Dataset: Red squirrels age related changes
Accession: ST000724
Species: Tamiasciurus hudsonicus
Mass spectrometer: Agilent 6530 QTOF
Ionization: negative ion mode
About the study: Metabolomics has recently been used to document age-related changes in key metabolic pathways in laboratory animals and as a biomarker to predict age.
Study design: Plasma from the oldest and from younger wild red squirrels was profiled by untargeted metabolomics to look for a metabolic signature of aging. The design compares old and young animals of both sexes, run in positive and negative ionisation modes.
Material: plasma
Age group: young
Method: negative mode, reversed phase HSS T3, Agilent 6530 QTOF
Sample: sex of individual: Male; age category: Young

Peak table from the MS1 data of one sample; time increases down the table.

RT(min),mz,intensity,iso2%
17.14,201.149,5.9e3,-
17.14,185.118,2.4e3,-
17.17,333.207,2.6e3,-
17.17,164.927,2.2e3,-
17.17,345.207,1.3e3,-
17.20,628.348,4.6e3,11
17.23,242.946,1.6e3,-
17.24,301.202,4.6e3,-
17.24,215.165,2.1e3,-
17.24,402.250,1.7e3,-
17.26,279.866,1.4e3,-
17.27,219.848,1.9e3,-
17.28,514.282,3.1e3,12
17.29,512.269,5.0e3,-
17.29,506.252,3.1e3,-
17.30,319.176,4.2e3,-
17.31,651.339,1.6e3,-
17.33,327.217,2.5e3,-
17.33,347.186,2.0e3,-
17.35,255.079,2.3e3,-
17.36,662.291,1.3e3,-
17.36,213.149,1.3e3,-
17.42,175.021,1.6e3,-
17.43,359.171,5.5e3,-
17.43,298.184,1.6e3,-
17.47,584.276,2.1e3,45
17.47,644.311,1.3e3,-
17.47,453.213,7.9e3,11
17.49,245.093,1.9e3,-
17.50,255.121,3.9e3,-
17.55,333.207,7.3e3,7
17.57,211.133,1.9e3,-
17.60,349.202,1.4e3,-
17.61,388.270,4.2e3,-
17.63,287.222,3.7e3,-
17.63,180.973,2.7e3,-
17.63,146.938,1.4e3,-
17.65,506.252,2.8e3,-
17.67,541.338,1.8e3,-
17.67,264.983,1.3e3,-
17.69,215.166,1.4e3,-
17.70,498.292,1.8e3,-
17.71,584.277,1.6e3,-
17.74,498.288,1.7e3,-
17.77,597.322,1.8e3,-
17.77,453.214,5.3e3,12
17.77,309.171,3.5e3,-
17.78,211.133,1.3e3,-
17.79,317.137,2.3e3,-
17.80,563.249,4.5e3,-
17.82,331.192,2.4e3,-
17.82,351.216,1.7e3,-
17.84,293.176,5.0e3,-
17.84,634.300,3.4e3,-
17.87,491.300,1.5e3,-
17.89,221.946,2.7e3,-
17.91,269.839,1.9e3,-
17.92,207.836,4.7e3,-
17.92,267.848,1.4e3,-
17.92,221.842,1.3e3,-
17.93,662.291,5.5e3,-
17.93,652.266,1.7e3,50
17.93,730.278,1.3e3,-
17.94,205.839,5.4e3,-
17.95,627.209,1.3e3,-
17.97,403.249,2.2e3,-
17.98,627.374,2.7e3,-
17.98,145.929,1.2e3,-
18.01,551.323,3.1e3,-
18.02,506.253,5.3e3,-
18.02,146.938,1.3e3,-
18.02,427.230,1.3e3,-
18.02,531.309,3.5e3,-
18.03,533.307,1.4e3,-
18.03,664.305,1.3e3,-
18.04,233.862,1.6e3,-
18.06,612.314,3.5e3,9
18.06,658.286,1.7e3,-
18.07,173.926,1.4e3,-
18.07,350.104,5.9e3,-
18.07,134.892,2.2e3,-
18.07,652.266,1.9e3,-
18.08,662.292,5.5e3,-
18.08,730.279,1.3e3,-
18.09,209.833,1.7e3,-
18.11,525.343,2.3e3,-
18.11,215.164,1.5e3,-
18.11,281.864,1.3e3,-
18.12,243.160,2.2e3,-
18.12,564.336,1.9e3,-
18.12,327.219,1.8e3,-
18.12,267.848,1.3e3,-
18.12,194.079,1.3e3,-
18.13,327.216,1.9e3,-
18.13,271.835,1.6e3,-
18.15,586.289,4.5e3,41
18.16,664.309,2.5e3,-
18.17,496.273,2.3e3,-
18.17,506.253,3.6e3,-
18.20,269.839,1.9e3,-
18.20,248.961,1.9e3,-
18.21,567.316,1.3e3,-
18.22,242.947,1.8e3,-
18.23,508.269,3.3e3,-
18.25,331.192,1.3e3,-
18.27,286.129,1.8e3,-
18.27,209.835,1.3e3,-
18.29,339.103,4.8e3,-
18.29,102.956,2.2e3,-
18.30,213.149,7.1e3,-
18.30,333.206,1.6e3,-
18.33,335.220,1.9e3,-
18.35,637.358,1.7e3,-
18.37,541.338,6.5e3,9
18.37,531.309,1.9e3,43
18.38,287.613,1.3e3,-
18.39,671.292,1.8e3,-
18.40,271.835,1.9e3,-
18.43,289.123,1.4e3,-
18.46,371.173,3.0e3,-
18.47,328.166,3.3e3,-
18.48,267.850,1.3e3,-
18.49,219.847,2.2e3,-
18.49,134.865,1.7e3,-
18.49,235.858,1.4e3,-
18.49,203.885,1.3e3,-
18.50,215.869,2.6e3,-
18.50,233.861,1.8e3,-
18.50,279.867,1.6e3,-
18.50,170.870,1.3e3,-
18.51,627.373,2.2e3,-
18.52,572.241,6.3e3,41
18.52,217.865,1.9e3,-
18.52,640.228,1.7e3,50
18.52,125.873,1.4e3,-
18.53,650.260,4.1e3,-
18.53,644.243,2.4e3,33
18.53,491.196,2.4e3,-
18.53,201.889,2.1e3,-
18.54,481.165,1.9e3,-
18.54,614.209,1.3e3,-
18.55,402.286,3.2e3,-
18.56,997.443,2.2e3,26
18.56,300.201,1.5e3,-
18.56,273.207,1.3e3,-
18.57,164.836,2.0e3,-
18.58,950.494,7.1e3,23
18.58,571.178,4.1e3,-
18.58,197.808,3.3e3,-
18.58,195.811,2.7e3,-
18.58,259.817,1.3e3,-
18.58,493.162,7.0e3,41
18.58,162.839,5.7e3,-
18.58,160.842,5.4e3,-
18.58,560.068,5.1e3,72
18.58,596.047,3.8e3,95
18.58,459.203,3.1e3,-
18.58,134.893,3.0e3,-
18.58,961.377,1.9e3,-
18.58,199.805,1.6e3,-
18.58,554.104,1.5e3,-
18.58,153.868,1.5e3,-
18.58,600.040,1.4e3,-
18.58,525.170,1.3e3,-
18.59,565.160,3.0e3,-
18.59,561.146,1.9e3,-
18.59,259.172,1.6e3,-
18.59,449.176,1.3e3,-
18.60,457.186,1.8e3,-
18.60,984.511,1.7e3,-
18.60,566.154,1.6e3,-
18.60,580.125,1.3e3,-
18.61,984.504,1.5e3,-
18.62,594.305,7.2e3,-
18.62,639.162,1.2e3,-
18.63,349.202,2.1e3,-
18.63,134.865,1.9e3,-
18.63,361.187,3.3e3,-
18.64,201.889,1.7e3,-
18.64,217.866,1.7e3,-
18.64,627.375,1.3e3,-
18.65,333.206,4.0e3,-
18.65,215.869,2.4e3,-
18.66,651.336,3.8e3,12
18.66,187.874,1.4e3,-
18.66,125.873,1.4e3,-
18.66,203.885,1.3e3,-
18.66,146.936,1.3e3,-
18.67,233.862,1.7e3,-
18.67,267.847,1.5e3,-
18.68,215.165,6.5e3,-
18.68,279.867,1.7e3,-
18.71,265.852,1.7e3,-
18.71,217.863,1.5e3,-
18.76,541.338,5.3e3,-
18.76,333.194,2.6e3,-
18.76,531.308,1.7e3,50
18.77,433.188,4.5e3,-
18.77,219.851,1.6e3,-
18.77,289.122,1.5e3,-
18.78,321.078,2.3e3,-
18.78,207.053,1.5e3,-
18.79,673.308,1.3e3,-
18.81,205.840,4.6e3,-
18.83,498.288,1.6e3,-
18.83,497.278,1.4e3,-
18.84,327.217,2.7e3,-
18.85,343.249,4.7e3,-
18.85,620.320,1.7e3,26
18.86,411.206,4.1e3,-
18.87,309.207,2.9e3,-
18.87,333.207,1.3e3,-
18.88,267.848,1.3e3,-
18.89,627.375,5.2e3,-
18.90,349.200,1.6e3,-
18.92,207.836,4.4e3,-
18.93,635.345,1.4e3,-
18.94,311.221,2.5e3,-
18.95,290.119,1.9e3,-
18.96,213.149,1.4e3,-
18.97,331.249,2.7e3,-
18.98,134.890,2.6e3,-
18.98,263.164,1.3e3,-
19.00,102.956,2.5e3,-
19.01,174.955,7.6e3,-
19.02,266.103,2.5e3,-
19.03,233.862,1.9e3,-
19.03,248.961,1.7e3,-
19.04,311.222,3.5e3,-
19.04,639.365,1.2e3,-
19.05,119.908,1.9e3,-
19.05,594.304,1.7e3,-
19.07,433.188,4.2e3,-
19.08,515.232,5.7e3,12
19.08,627.286,1.9e3,-
19.08,609.334,2.1e3,-
19.08,327.217,2.1e3,-
19.11,371.208,4.9e3,-
19.11,180.973,2.6e3,-
19.11,209.834,1.9e3,-
19.11,134.865,1.5e3,-
19.11,292.098,1.3e3,-
19.14,628.310,1.5e3,-
19.15,164.926,2.2e3,-
19.21,610.269,3.2e3,-
19.21,387.286,2.1e3,-
19.23,343.249,3.9e3,-
19.25,287.612,1.4e3,-
19.28,329.234,3.9e3,-
19.28,134.865,1.7e3,-
19.28,708.301,1.5e3,-
19.28,313.234,1.3e3,-
19.29,371.207,8.2e3,7
19.29,239.067,3.2e3,-
19.30,620.321,1.4e3,-
19.31,163.897,2.3e3,-
19.33,219.847,1.3e3,-
19.34,242.945,2.3e3,-
19.34,255.822,2.1e3,-
19.34,411.238,1.3e3,-
19.36,257.175,3.1e3,-
19.36,429.249,2.8e3,24
19.36,471.242,1.5e3,-
19.38,399.203,3.4e3,24
19.38,484.287,1.9e3,-
19.40,452.278,2.9e3,32
19.41,854.528,7.0e3,17
19.41,459.202,2.8e3,-
19.41,541.165,2.2e3,64
19.41,641.180,2.1e3,-
19.41,465.161,1.5e3,-
19.41,589.160,1.3e3,64
19.42,573.193,6.3e3,-
19.42,965.411,3.9e3,31
19.42,563.157,3.1e3,-
19.42,955.384,2.2e3,61
19.42,557.148,1.5e3,-
19.42,439.409,1.4e3,-
19.42,981.378,1.3e3,-
19.43,567.176,4.6e3,21
19.43,562.084,3.9e3,-
19.43,564.086,3.4e3,-
19.43,261.186,2.7e3,-
19.43,582.141,2.0e3,-
19.43,527.184,1.9e3,-
19.43,556.122,1.7e3,-
19.43,959.397,1.7e3,28
19.43,500.214,1.6e3,-
19.43,520.143,1.4e3,-
19.43,578.147,1.3e3,-
19.43,600.056,1.7e3,-
19.43,929.364,1.4e3,-
19.43,928.359,1.4e3,-
19.43,919.411,1.3e3,-
19.43,535.159,1.3e3,-
19.45,574.195,2.0e3,-
19.47,315.197,5.9e3,-
19.47,419.221,2.3e3,-
19.48,251.129,5.0e3,-
19.48,429.249,2.4e3,-
19.51,215.868,1.8e3,-
19.51,431.266,1.6e3,-
19.52,134.865,1.5e3,-
19.53,375.204,1.9e3,-
19.54,627.373,2.2e3,-
19.55,625.358,2.6e3,-
19.55,708.303,2.5e3,-
19.55,219.847,1.7e3,-
19.55,146.935,1.6e3,-
19.57,556.326,6.6e3,7
19.57,313.237,1.4e3,-
19.58,335.222,2.2e3,-
19.59,333.207,2.1e3,-
19.59,637.358,1.3e3,-
19.59,265.852,1.3e3,-
19.59,498.291,1.3e3,-
19.60,248.961,1.8e3,-
19.60,134.865,1.5e3,-
19.61,283.153,1.8e3,-
19.62,180.973,3.0e3,-
19.62,406.193,1.4e3,-
19.63,349.203,2.2e3,-
19.63,301.202,1.7e3,-
19.64,310.210,2.0e3,-
19.65,580.324,5.6e3,9
19.66,570.291,1.6e3,-
19.66,190.928,1.6e3,-
19.66,219.849,1.4e3,-
19.67,568.281,2.9e3,-
19.67,646.297,1.6e3,-
19.68,528.343,1.5e3,-
19.68,596.319,1.7e3,-
19.69,995.658,1.8e3,53
19.70,364.894,1.7e3,-
19.70,368.890,1.5e3,-
19.70,620.319,1.2e3,-
19.71,366.892,1.8e3,-
19.75,134.892,2.8e3,-
19.75,627.375,2.7e3,-
19.75,490.258,2.0e3,-
19.78,523.328,3.9e3,-
19.78,243.196,2.7e3,-
19.78,513.297,1.4e3,-
19.80,233.861,1.7e3,-
19.80,271.835,1.5e3,-
19.81,479.192,1.4e3,-
19.83,207.836,3.5e3,-
19.83,532.300,1.3e3,-
19.83,209.834,1.3e3,-
19.83,532.305,1.8e3,-
19.83,279.866,1.6e3,-
19.84,568.282,3.8e3,-
19.84,646.298,2.1e3,-
19.84,217.865,1.9e3,-
19.84,134.865,1.5e3,-
19.84,313.238,1.4e3,-
19.85,233.154,5.0e3,-
19.86,239.165,7.2e3,-
19.86,269.839,1.7e3,-
19.86,219.847,1.6e3,-
19.86,570.281,1.5e3,-
19.87,205.839,3.8e3,-
19.87,215.869,2.3e3,-
19.88,257.819,2.0e3,-
19.88,622.334,1.5e3,-
19.88,265.851,1.5e3,-
19.88,235.857,1.3e3,-
19.89,443.191,1.5e3,-
19.91,311.223,3.7e3,-
19.91,125.873,1.3e3,-
19.92,490.258,2.6e3,-
19.93,622.343,1.7e3,-
19.94,289.122,1.9e3,-
19.96,483.243,1.4e3,-
19.97,621.364,2.4e3,-
19.98,277.179,7.9e3,-
19.98,648.310,2.0e3,-
19.98,602.311,1.8e3,-
19.98,570.298,3.6e3,47
19.98,229.181,3.0e3,-
20.00,483.240,1.3e3,-
20.02,827.554,3.4e3,19
20.02,640.181,2.3e3,105
20.02,415.196,1.9e3,-
20.02,586.292,1.3e3,-
20.03,596.321,7.1e3,9
20.03,651.484,3.2e3,-
20.03,327.217,2.6e3,-
20.03,611.292,2.4e3,-
20.03,624.263,2.2e3,-
20.03,614.233,1.9e3,40
20.03,300.068,1.3e3,-
20.03,516.513,1.3e3,-
20.03,604.204,4.6e3,60
20.03,542.333,2.2e3,-
20.03,315.254,1.8e3,-
20.03,134.865,1.4e3,-
20.06,492.273,2.5e3,-
20.07,495.260,1.7e3,-
20.09,203.885,1.3e3,-
